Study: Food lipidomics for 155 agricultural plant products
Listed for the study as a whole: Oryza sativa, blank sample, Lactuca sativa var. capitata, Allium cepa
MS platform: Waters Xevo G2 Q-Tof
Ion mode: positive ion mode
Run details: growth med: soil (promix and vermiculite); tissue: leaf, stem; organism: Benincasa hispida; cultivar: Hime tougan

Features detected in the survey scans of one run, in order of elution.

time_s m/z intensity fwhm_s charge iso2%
4 217.106 3.6e2 2 - -
4 155.972 3.2e2 2 - -
5 190.960 6.6e2 2 - -
5 171.128 3.2e2 2 - -
6 149.928 6.7e2 4 - -
6 170.125 5.3e2 5 - -
6 185.154 4.3e2 3 - -
7 190.957 6.8e2 1 - -
7 197.003 3.8e2 2 - -
7 146.979 3.1e2 2 - -
7 169.129 4.4e2 2 - -
8 227.202 5.9e2 2 - -
8 128.108 4.6e2 3 - -
8 149.930 1.1e3 7 - -
8 170.128 6.5e2 6 - -
9 198.162 3.4e2 3 - -
9 149.023 3.2e2 6 - -
9 207.159 3.2e2 2 - -
10 190.955 5.8e2 4 - -
10 144.985 6.2e2 1 - -
11 190.958 7.3e2 16 - -
11 118.086 3.5e2 2 - -
11 197.001 5.3e2 2 - -
11 144.982 4.9e2 3 - -
12 111.088 3.3e2 2 - -
12 144.986 3.5e2 2 - -
12 149.021 3.4e2 3 - -
14 219.025 6.7e2 4 - -
16 235.156 1.4e3 6 - -
16 118.088 8.4e2 7 - -
16 184.081 8.2e2 7 - -
16 107.049 8.0e2 8 - -
16 436.174 7.2e2 9 - -
16 199.174 5.2e2 4 - -
16 450.195 5.2e2 4 - -
16 145.053 4.3e2 8 - -
16 425.089 4.1e2 7 - -
16 150.077 3.2e2 7 - -
17 155.153 1.6e3 6 - -
17 235.083 1.0e3 6 - -
17 190.096 9.2e2 6 - -
17 224.075 8.9e2 6 - -
17 207.052 8.1e2 6 - -
17 203.055 5.4e2 7 - -
17 433.115 4.3e2 7 - -
17 211.169 3.4e2 6 - -
19 451.051 9.9e2 6 - -
19 298.102 9.0e2 5 - -
19 136.061 6.0e2 6 - -
19 487.196 5.5e2 6 - -
19 183.099 3.6e2 7 - -
20 165.057 4.8e2 9 - -
20 191.143 3.4e2 7 - -
21 200.071 1.6e3 6 - -
21 254.125 9.0e2 4 - -
21 268.105 6.6e2 5 - -
21 207.156 6.2e2 6 - -
21 209.202 5.0e2 7 - -
21 374.145 9.0e2 6 - -
21 219.053 3.5e2 4 - -
21 155.110 3.3e2 4 - -
21 709.206 3.2e2 4 - -
22 227.155 1.3e3 6 - -
22 226.147 1.1e3 8 - -
22 163.135 3.5e2 9 - -
23 366.084 7.4e2 6 - -
23 170.127 6.8e2 2 - -
23 481.137 6.0e2 6 - -
23 402.177 4.1e2 3 - -
24 187.126 1.6e3 7 - -
24 180.103 5.7e2 4 - -
24 287.098 5.5e2 4 - -
24 227.128 4.7e2 7 - -
24 155.974 3.7e2 8 - -
25 479.142 7.0e2 5 - -
25 293.021 5.8e2 6 - -
25 232.155 4.2e2 2 - -
25 288.094 3.4e2 3 - -
25 178.123 7.2e2 3 - -
25 180.099 4.7e2 3 - -
25 708.194 4.0e2 2 - -
25 336.050 1.0e3 6 - -
25 227.159 7.0e2 3 - -
25 184.097 4.0e2 7 - -
25 213.102 1.2e3 4 - -
25 334.048 8.1e2 6 1 -
25 215.126 3.2e2 3 - -
26 195.138 1.3e3 6 - -
26 114.094 3.9e2 1 - -
27 334.053 5.3e2 2 - -
27 181.124 8.4e2 3 - -
27 228.198 6.1e2 3 - -
27 182.984 3.4e2 1 - -
27 283.183 7.4e2 7 - -
27 199.134 5.1e2 7 - -
27 197.001 5.0e2 2 - -
28 149.932 7.3e2 10 - -
28 199.131 6.7e2 2 - -
28 366.088 6.4e2 2 - -
28 183.149 3.6e2 2 - -
